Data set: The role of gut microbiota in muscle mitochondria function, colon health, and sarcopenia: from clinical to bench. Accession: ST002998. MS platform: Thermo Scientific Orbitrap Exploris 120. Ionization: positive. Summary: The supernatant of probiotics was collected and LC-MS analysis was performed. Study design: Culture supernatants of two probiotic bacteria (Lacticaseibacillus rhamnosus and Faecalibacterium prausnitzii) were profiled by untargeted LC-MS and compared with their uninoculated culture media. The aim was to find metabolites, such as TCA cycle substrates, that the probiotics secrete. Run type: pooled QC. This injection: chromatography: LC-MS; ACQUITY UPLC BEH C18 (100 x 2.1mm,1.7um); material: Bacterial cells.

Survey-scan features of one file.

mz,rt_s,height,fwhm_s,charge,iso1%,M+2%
856.6,77,5.1e5,5,-,-,-
823.5,77,4.8e5,5,-,-,-
967.6,78,1.1e6,26,1,43,-
935.6,78,9.7e5,7,-,-,-
289.1,78,8.9e5,5,-,-,-
956.6,79,6.3e6,9,1,45,-
233.1,79,3.1e6,6,1,12,-
300.1,79,2.1e6,3,-,-,-
989.6,79,9.3e5,11,-,-,-
688.4,79,6.8e5,9,-,-,-
400.2,79,6.2e5,7,-,-,-
688.8,79,5.8e5,6,-,-,-
895.6,79,4.9e5,12,-,-,-
940.1,79,4.5e5,6,-,-,-
780.5,79,6.4e6,11,1,37,12
191.2,79,4.1e6,5,1,14,-
901.6,79,1.5e6,3,-,-,-
704.8,79,1.0e6,13,-,-,-
127.1,79,5.9e5,5,-,-,-
888.6,79,5.7e5,22,-,-,-
989.1,79,5.6e5,13,-,-,-
681.1,79,5.0e5,7,-,-,-
261.1,80,2.2e6,5,1,14,-
680.4,80,9.1e5,11,-,-,-
644.8,80,8.4e5,9,-,-,-
113.0,81,5.0e6,4,1,7,-
285.0,81,1.1e6,9,-,-,-
201.1,81,9.8e5,5,1,23,-
679.8,81,5.2e5,11,-,-,-
705.1,81,4.9e5,7,-,-,-
155.1,82,1.7e6,5,-,-,-
87.0,82,1.6e6,3,-,-,-
707.1,82,4.6e5,4,-,-,-
713.1,83,4.4e6,21,-,-,-
169.1,83,3.8e6,4,-,-,-
711.1,83,3.7e6,19,-,-,-
715.1,83,3.6e6,21,-,-,-
257.1,83,2.9e6,5,-,-,-
709.1,83,2.1e6,21,-,-,-
86.1,83,1.8e6,4,-,-,-
